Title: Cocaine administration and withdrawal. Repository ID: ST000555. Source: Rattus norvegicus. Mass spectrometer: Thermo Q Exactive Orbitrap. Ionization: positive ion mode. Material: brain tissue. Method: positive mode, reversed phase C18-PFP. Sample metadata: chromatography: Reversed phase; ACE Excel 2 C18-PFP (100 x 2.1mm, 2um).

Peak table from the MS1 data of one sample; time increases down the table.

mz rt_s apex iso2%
117.1 134 7.0e4 -
134.2 134 3.5e4 -
99.1 134 3.4e4 -
870.8 134 3.2e4 -
642.7 134 3.0e4 -
869.9 134 3.0e4 -
632.2 134 2.8e4 -
384.8 134 2.8e4 -
338.9 134 2.8e4 -
421.9 134 2.6e4 -
317.3 134 2.6e4 -
513.8 134 2.5e4 -
443.1 134 2.4e4 -
223.1 134 6.9e4 -
509.4 135 6.1e4 -
239.2 135 3.6e4 -
261.2 135 3.2e4 -
147.1 135 4.8e4 -
164.1 135 4.4e4 -
456.4 135 4.3e4 -
337.1 135 2.6e4 -
553.1 136 3.6e4 -
510.4 136 2.5e4 -
835.4 136 2.5e4 -
494.9 137 6.7e4 -
295.1 137 4.7e4 -
301.3 138 9.4e4 11
174.1 138 2.6e4 -
229.2 138 4.6e4 -
491.8 138 3.7e4 -
764.4 138 3.6e4 -
133.2 139 7.4e4 -
324.1 139 6.3e4 -
150.1 139 5.9e4 -
500.3 139 2.8e4 -
247.2 139 2.4e4 -
354.2 139 3.0e4 -
448.2 139 2.4e4 -
524.9 139 6.1e4 -
292.4 139 2.4e4 -
582.2 140 5.8e4 21
123.1 140 2.9e4 -
201.0 140 2.9e4 -
177.0 140 2.7e4 -
300.3 140 6.9e4 -
363.2 140 4.6e4 -
253.3 140 3.5e4 -
252.3 140 2.4e4 -
372.8 141 5.5e4 -
364.1 141 4.5e4 -
222.1 141 3.9e4 -
483.9 141 3.8e4 -
206.1 141 9.8e4 -
460.1 141 5.9e4 -
355.9 141 5.6e4 -
221.2 141 2.9e4 -
479.7 142 7.1e4 -
243.1 142 3.2e4 -
189.1 142 3.1e4 -
571.9 142 3.0e4 -
226.1 142 5.2e4 -
306.2 142 5.2e4 -
639.4 142 4.9e4 -
356.1 142 3.3e4 -
176.1 143 8.4e4 -
159.1 143 7.0e4 -
295.0 143 4.4e4 -
444.2 143 2.9e4 -
338.2 143 2.4e4 -
488.1 143 5.7e4 23
172.1 143 5.2e4 -
137.2 143 4.2e4 -
577.9 143 3.1e4 -
213.9 143 2.6e4 -
720.5 143 2.5e4 -
610.3 144 4.6e4 -
144.2 144 3.7e4 -
542.5 144 3.7e4 -
162.1 144 3.7e4 -
975.8 144 3.5e4 -
697.8 144 3.9e4 -
292.3 145 3.1e4 -
542.8 145 2.7e4 -
814.5 145 2.4e4 -
454.7 145 8.5e4 -
605.9 145 8.4e4 -
87.2 145 6.5e4 -
448.9 145 3.9e4 -
316.5 145 2.9e4 -
329.9 146 2.5e4 -
626.0 146 1.1e5 -
575.8 146 5.4e4 -
430.2 146 2.7e4 -
262.1 147 7.9e4 16
573.1 147 3.2e4 -
812.9 147 1.2e5 -
650.7 147 6.7e4 -
813.6 147 6.3e4 -
493.2 147 3.3e4 -
626.7 147 3.1e4 -
356.2 147 2.7e4 -
389.1 147 2.6e4 -
669.6 147 2.5e4 -
608.4 148 5.2e4 -
597.1 148 4.7e4 -
283.2 148 4.7e4 -
305.2 148 3.8e4 -
843.3 148 3.8e4 -
370.2 148 3.6e4 -
486.8 148 2.9e4 -
414.0 148 2.8e4 -
631.8 148 2.6e4 -
794.5 148 1.1e5 -
537.4 148 9.6e4 -
651.0 148 6.3e4 27
105.1 148 4.5e4 -
608.0 148 4.1e4 -
595.6 148 3.2e4 -
194.1 148 1.2e5 -
477.3 148 1.0e5 -
237.1 148 8.8e4 -
314.2 148 6.6e4 -
254.0 148 4.9e4 -
651.5 148 4.1e4 -
259.1 148 2.9e4 -
426.0 149 6.0e4 -
488.5 149 4.6e4 -
794.8 149 3.7e4 -
494.8 149 3.2e4 -
240.3 149 2.7e4 -
457.9 149 2.5e4 -
571.4 149 1.1e5 -
361.0 149 7.7e4 -
439.7 149 4.9e4 -
173.0 149 3.6e4 -
761.7 149 3.3e4 -
360.1 150 6.4e4 -
212.2 150 3.0e4 -
160.1 150 2.5e4 -
195.1 150 7.5e4 -
218.1 150 5.0e4 -
456.9 150 4.7e4 -
213.1 150 3.8e4 -
407.2 150 2.8e4 -
219.2 150 2.8e4 -
366.8 150 6.0e4 -
438.3 150 4.7e4 -
553.4 150 3.4e4 -
720.5 150 3.1e4 -
127.2 150 2.9e4 -
307.1 151 3.0e4 -
534.8 151 2.4e4 -
348.2 152 5.5e4 -
199.0 152 6.2e4 -
983.3 152 3.3e4 -
796.6 152 2.5e4 -
459.0 152 2.5e4 -
213.9 153 5.7e4 -
305.2 153 3.9e4 -
179.2 153 3.8e4 -
215.0 153 2.7e4 -
804.4 153 2.4e4 -
300.0 153 5.9e4 -
414.0 153 4.3e4 -
777.8 153 3.3e4 -
330.1 153 2.9e4 -
519.7 153 2.4e4 -
591.4 153 1.1e5 -
398.3 153 4.7e4 -
554.1 153 3.4e4 -
407.3 153 3.1e4 -
548.4 153 2.7e4 -
301.1 153 2.7e4 -
911.6 153 2.6e4 -
649.6 153 2.6e4 -
519.4 153 2.6e4 -
481.8 153 2.5e4 -
762.7 153 2.4e4 -
451.9 154 1.1e5 -
557.1 154 8.1e4 -
735.9 154 8.0e4 -
439.3 154 7.3e4 -
474.8 154 7.3e4 -
390.1 154 6.9e4 -
192.2 154 6.7e4 -
543.9 154 5.3e4 -
542.4 154 4.4e4 -
554.9 154 4.2e4 -
349.2 154 4.1e4 -
790.1 154 4.1e4 -
249.2 154 3.9e4 -
556.1 154 3.6e4 -
441.3 154 3.5e4 -
529.0 154 3.3e4 -
533.5 154 2.9e4 -
472.8 154 2.8e4 -
665.0 154 2.7e4 -
455.1 154 2.6e4 -
690.4 154 2.6e4 -
302.9 154 2.5e4 -
559.6 154 2.4e4 -
355.8 154 1.1e5 -
151.2 154 1.0e5 -
557.6 154 1.0e5 -
555.5 154 7.2e4 -
356.8 154 6.5e4 -
618.3 154 6.2e4 -
556.6 154 5.8e4 -
633.6 154 5.4e4 -
453.0 154 5.3e4 -
634.4 154 5.2e4 -
190.2 154 4.8e4 -
579.2 154 4.7e4 -
183.1 154 3.8e4 -
389.1 154 3.6e4 -
709.0 154 3.4e4 -
754.5 154 3.1e4 -
983.8 154 3.1e4 -
435.7 154 3.0e4 -
436.8 154 3.0e4 -
438.5 154 3.0e4 -
742.3 154 3.0e4 -
375.0 155 9.5e4 -
566.6 155 7.1e4 -
206.1 155 7.0e4 -
367.5 155 7.0e4 -
439.8 155 5.9e4 -
587.0 155 5.3e4 -
583.0 155 4.5e4 -
545.2 155 4.3e4 -
428.8 155 3.4e4 -
550.4 155 3.2e4 -
272.1 155 3.0e4 -
511.6 155 2.9e4 -
350.2 155 2.8e4 -
457.8 155 2.4e4 -
598.1 155 9.8e4 -
584.9 155 8.4e4 -
574.9 155 7.6e4 -
597.0 155 6.3e4 -
643.4 155 5.7e4 -
582.2 155 4.0e4 -
796.2 155 3.6e4 -
176.2 155 2.7e4 -
728.3 155 2.7e4 -
589.9 155 7.8e4 -
638.2 155 6.4e4 -
758.3 155 6.3e4 -
652.9 155 5.7e4 -
622.7 155 5.4e4 -
757.3 155 4.8e4 -
576.2 155 4.7e4 -
730.1 155 4.6e4 -
706.5 155 4.4e4 -
766.4 155 3.9e4 -
383.0 155 3.6e4 -
886.9 155 3.6e4 -
548.0 155 3.3e4 -
82.9 155 2.9e4 -
651.8 155 2.7e4 -
695.1 155 2.7e4 -
485.7 155 2.6e4 -
906.2 155 2.6e4 -
663.5 155 2.5e4 -
792.9 155 2.5e4 -
713.2 156 1.2e5 -
384.4 156 1.1e5 -
577.0 156 7.5e4 -
614.9 156 7.0e4 -
609.1 156 6.5e4 -
316.1 156 6.3e4 -
652.5 156 5.6e4 -
707.2 156 5.5e4 -
110.2 156 5.3e4 -
617.0 156 5.1e4 -
571.1 156 4.3e4 -
689.5 156 4.2e4 -
244.2 156 3.8e4 -
604.2 156 3.8e4 -
216.2 156 3.7e4 -
774.4 156 3.6e4 -
855.3 156 3.3e4 -
664.2 156 3.3e4 -
734.4 156 3.1e4 -
748.3 156 3.1e4 -
683.2 156 3.1e4 -
602.9 156 3.0e4 -
682.0 156 3.0e4 -
642.6 156 3.0e4 -
628.3 156 2.6e4 -
657.0 156 2.4e4 -
607.0 156 1.2e5 -
584.3 156 1.1e5 -
217.1 156 8.9e4 -
612.2 156 8.5e4 -
400.8 156 7.9e4 -
785.1 156 6.3e4 -
645.6 156 5.2e4 -
245.0 156 5.0e4 -
605.0 156 4.8e4 -
319.1 156 3.9e4 -
703.7 156 3.9e4 -
854.0 156 3.5e4 -
291.2 156 3.4e4 -
218.1 156 3.3e4 -
637.2 156 3.0e4 -
760.2 156 2.6e4 -
909.0 156 2.6e4 -
694.7 156 2.5e4 -
325.3 156 2.4e4 -
399.0 157 1.1e5 -
585.5 157 8.8e4 -
393.2 157 8.6e4 -
302.0 157 4.5e4 -
712.6 157 4.3e4 -
318.2 157 4.2e4 -
658.0 157 3.9e4 -
796.7 157 3.7e4 -
568.5 157 3.5e4 -
684.7 157 3.3e4 -
722.4 157 3.3e4 -
324.3 157 3.3e4 -
908.3 157 3.0e4 -
779.0 157 3.0e4 -
785.7 157 2.9e4 -
287.0 157 2.8e4 -
630.2 157 2.6e4 -
423.2 157 2.4e4 -
786.7 157 2.4e4 -
195.1 157 6.7e4 -
401.2 157 6.4e4 -
194.2 157 5.4e4 -
598.8 157 4.8e4 -
755.0 157 4.2e4 -
599.7 158 1.2e5 11
763.1 158 8.5e4 -
932.7 158 3.8e4 -
486.2 158 3.4e4 -
570.5 158 3.2e4 -
663.7 158 2.5e4 -
444.1 158 2.4e4 -
413.4 158 5.8e4 -
578.0 158 4.7e4 -
158.2 158 4.6e4 -
711.7 158 4.1e4 -
583.6 158 4.1e4 -
92.6 158 3.9e4 -
333.2 158 2.9e4 -
567.6 158 8.8e4 -
311.3 158 6.5e4 -
712.0 158 4.0e4 -
551.3 158 3.9e4 -
911.0 158 3.3e4 -
445.3 158 2.9e4 -
514.8 158 2.5e4 -
485.3 159 2.5e4 -
327.3 159 4.5e4 -
349.3 159 4.3e4 -
720.1 159 3.1e4 -
460.1 159 2.9e4 -
569.4 159 2.8e4 -
929.8 160 5.1e4 -
724.9 160 4.8e4 -
596.0 160 1.2e5 -
580.3 160 5.6e4 -
705.6 160 4.5e4 -
210.0 160 3.6e4 -
690.4 160 3.0e4 -
627.7 160 1.2e5 -
375.1 160 1.1e5 11
671.4 160 8.4e4 -
503.6 160 8.2e4 -
529.9 160 7.2e4 -
502.4 160 6.3e4 -
911.3 160 4.3e4 -
205.1 160 4.3e4 -
794.1 160 4.1e4 -
162.1 160 3.2e4 -
164.2 160 3.1e4 -
224.1 161 4.4e4 -
547.5 161 3.8e4 -
834.8 161 3.1e4 -
692.2 161 3.0e4 -
320.0 161 2.8e4 -
160.2 161 2.5e4 -
518.7 161 2.8e4 -
671.0 162 7.6e4 -
403.3 162 6.3e4 -
729.9 162 3.3e4 -
975.7 162 3.0e4 -
248.1 162 2.6e4 -
392.4 162 8.7e4 -
588.6 162 7.1e4 -
212.2 162 5.2e4 -
447.3 162 4.8e4 -
541.9 162 4.4e4 -
672.4 162 4.4e4 -
161.1 162 3.3e4 -
669.2 162 2.9e4 -
716.0 162 2.8e4 -
